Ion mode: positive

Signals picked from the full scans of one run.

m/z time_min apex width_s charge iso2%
749.570 16.54 1.2e1 4 - -
554.459 16.54 1.0e1 3 - -
579.569 16.55 4.5e1 32 - -
663.667 16.55 2.2e1 5 - -
519.469 16.55 1.9e1 6 - -
625.221 16.55 1.6e1 3 - -
764.528 16.55 1.2e1 3 - -
616.582 16.56 4.2e1 6 - -
548.518 16.56 3.0e1 3 - -
686.651 16.56 3.0e1 9 - -
659.621 16.56 2.7e1 3 - -
584.605 16.56 2.6e1 5 - -
537.508 16.56 2.5e1 5 - -
341.272 16.56 1.7e1 6 - -
355.281 16.56 1.7e1 6 - -
731.707 16.56 1.5e1 4 - -
492.454 16.56 1.5e1 3 - -
927.259 16.56 1.2e1 3 - -
596.601 16.57 4.9e1 4 - -
562.535 16.57 4.2e1 5 - -
522.506 16.57 3.2e1 10 - -
563.544 16.57 2.6e1 7 - -
512.518 16.57 2.4e1 4 - -
763.541 16.57 1.8e1 4 - -
410.354 16.57 1.7e1 5 - -
493.453 16.57 1.3e1 5 - -
146.986 16.57 4.4e1 22 - -
610.185 16.57 4.3e1 13 - -
656.590 16.57 3.8e1 5 - -
536.521 16.57 3.7e1 7 - -
589.550 16.57 3.5e1 5 - -
704.669 16.57 3.4e1 4 - -
680.675 16.57 3.1e1 4 - -
687.603 16.57 2.4e1 4 - -
671.626 16.57 2.4e1 12 - -
742.718 16.57 1.7e1 7 - -
477.416 16.57 1.3e1 4 - -
646.626 16.58 5.0e1 13 - -
595.584 16.58 4.4e1 7 - -
642.592 16.58 3.0e1 6 - -
702.688 16.58 2.9e1 6 - -
561.509 16.58 2.2e1 4 - -
496.491 16.58 2.1e1 4 - -
527.428 16.58 1.8e1 8 - -
571.490 16.58 1.7e1 5 - -
511.514 16.58 1.5e1 6 - -
486.526 16.58 1.4e1 6 - -
265.969 16.58 1.1e1 3 - -
631.597 16.59 3.5e1 8 - -
669.592 16.59 2.2e1 7 - -
443.332 16.59 1.9e1 6 - -
506.484 16.59 1.6e1 3 - -
484.501 16.59 1.5e1 4 - -
539.523 16.60 2.6e1 6 - -
497.483 16.60 1.2e1 8 - -
336.308 16.60 1.2e1 7 - -
524.514 16.61 3.8e1 10 - -
682.634 16.61 2.6e1 4 - -
655.600 16.61 2.6e1 10 - -
385.284 16.61 2.3e1 3 - -
572.508 16.61 2.0e1 4 - -
691.701 16.61 1.7e1 5 - -
136.028 16.61 1.2e1 4 - -
550.538 16.62 4.7e1 15 - -
538.537 16.62 4.5e1 21 - -
611.636 16.62 1.9e1 5 - -
611.527 16.62 1.6e1 8 - -
927.245 16.62 1.1e1 4 - -
610.618 16.62 4.7e1 12 - -
614.547 16.62 3.9e1 6 - -
690.680 16.62 3.7e1 3 - -
623.617 16.62 3.6e1 4 - -
510.498 16.62 2.7e1 5 - -
641.578 16.62 2.5e1 4 - -
339.346 16.62 1.6e1 12 - -
158.968 16.62 8.1e0 7 - -
562.527 16.63 4.1e1 6 - -
663.477 16.63 2.6e1 4 - -
570.600 16.63 1.8e1 3 - -
526.439 16.63 1.7e1 4 - -
124.091 16.63 1.4e1 16 - -
552.543 16.64 4.9e1 3 - -
554.563 16.64 3.9e1 4 - -
548.520 16.64 3.4e1 9 - -
702.672 16.64 2.5e1 4 - -
523.506 16.64 2.5e1 4 - -
327.254 16.64 1.9e1 7 - -
556.584 16.64 1.8e1 7 - -
731.742 16.64 1.0e1 5 - -
661.640 16.65 2.5e1 7 - -
445.314 16.65 2.5e1 9 - -
508.487 16.65 2.3e1 6 - -
573.512 16.65 2.3e1 3 - -
706.715 16.65 2.2e1 4 - -
547.501 16.65 2.1e1 4 - -
105.958 16.65 1.5e1 4 - -
636.647 16.66 4.7e1 12 - -
581.590 16.66 3.9e1 17 - -
684.636 16.66 2.8e1 7 1 -
589.541 16.67 3.6e1 4 - -
537.520 16.67 2.3e1 4 - -
651.665 16.67 2.0e1 6 - -
520.494 16.67 1.8e1 2 - -
513.532 16.67 1.2e1 6 - -
538.529 16.68 4.2e1 4 - -
565.549 16.68 3.2e1 5 - -
553.552 16.68 3.1e1 8 - -
529.423 16.68 2.1e1 3 - -
532.488 16.68 2.1e1 5 - -
464.372 16.68 1.0e1 4 - -
415.289 16.68 4.9e1 3 - -
182.196 16.68 4.5e1 18 - -
633.611 16.68 3.6e1 5 - -
273.170 16.68 2.8e1 5 - -
535.501 16.68 2.2e1 5 - -
549.521 16.68 2.1e1 4 - -
424.362 16.68 1.3e1 3 - -
783.580 16.69 4.8e1 3 - -
557.469 16.69 2.3e1 4 - -
492.445 16.69 1.7e1 5 - -
561.520 16.70 3.1e1 6 - -
445.323 16.70 2.9e1 21 - -
720.711 16.70 2.6e1 7 - -
685.447 16.70 1.2e1 6 - -
331.221 16.70 1.0e1 4 - -
490.448 16.70 9.1e0 3 - -
338.343 16.71 3.9e1 5 - -
764.549 16.71 2.0e1 4 - -
587.540 16.72 2.8e1 5 - -
563.537 16.72 2.6e1 4 - -
558.510 16.72 1.7e1 9 - -
366.324 16.72 1.2e1 4 - -
706.702 16.73 2.9e1 5 - -
700.650 16.73 2.6e1 4 - -
584.615 16.73 2.2e1 4 - -
521.472 16.73 1.7e1 3 - -
512.401 16.73 9.9e0 3 - -
688.667 16.73 4.8e1 5 - -
650.648 16.73 4.5e1 3 - -
609.621 16.73 4.4e1 3 - -
630.599 16.73 4.2e1 4 - -
662.655 16.73 4.2e1 8 - -
607.604 16.73 4.2e1 6 - -
645.617 16.73 3.3e1 8 - -
549.515 16.73 3.2e1 4 - -
540.548 16.73 3.0e1 3 - -
525.508 16.73 2.5e1 6 - -
698.660 16.73 2.5e1 4 - -
617.578 16.74 4.1e1 6 - -
657.609 16.74 2.8e1 17 - -
514.536 16.74 2.1e1 4 - -
112.088 16.74 2.0e1 15 - -
129.993 16.74 1.9e1 8 - -
542.567 16.74 1.6e1 6 - -
438.373 16.74 1.0e1 4 - -
644.612 16.75 4.4e1 12 - -
616.585 16.75 3.9e1 7 - -
313.241 16.75 3.8e1 11 - -
589.540 16.75 3.6e1 4 - -
385.306 16.75 2.9e1 5 - -
510.506 16.75 2.6e1 8 - -
716.702 16.75 2.5e1 10 - -
546.492 16.75 2.4e1 4 - -
585.515 16.75 1.8e1 5 - -
533.378 16.75 1.5e1 4 - -
396.341 16.75 1.2e1 6 - -
478.423 16.75 1.2e1 5 - -
574.538 16.76 3.6e1 7 - -
522.504 16.76 3.1e1 10 - -
629.582 16.76 2.5e1 6 - -
436.344 16.76 2.2e1 3 - -
558.521 16.76 1.7e1 4 - -
544.497 16.76 1.4e1 5 - -
550.532 16.77 4.6e1 14 - -
576.553 16.77 4.5e1 4 - -
554.570 16.77 4.3e1 5 - -
593.580 16.77 3.7e1 6 - -
668.624 16.77 2.9e1 6 - -
217.110 16.77 2.6e1 18 - -
261.141 16.77 2.1e1 3 - -
746.719 16.77 2.0e1 4 - -
465.411 16.77 1.4e1 5 - -
588.542 16.78 3.9e1 14 - -
512.519 16.78 3.0e1 10 - -
102.094 16.78 2.5e1 10 - -
715.666 16.78 2.3e1 3 - -
484.390 16.78 2.0e1 8 - -
726.675 16.78 1.7e1 3 - -
591.393 16.78 1.4e1 4 - -
173.086 16.78 1.3e1 5 - -
147.937 16.78 1.3e1 5 - -
676.667 16.79 5.0e1 15 - -
591.566 16.79 4.4e1 20 - -
647.621 16.79 3.9e1 6 - -
593.591 16.79 3.6e1 6 - -
645.601 16.79 3.5e1 13 - -
539.528 16.79 3.3e1 10 - -
701.584 16.79 2.8e1 5 - -
571.495 16.79 2.4e1 3 - -
704.704 16.79 2.2e1 7 - -
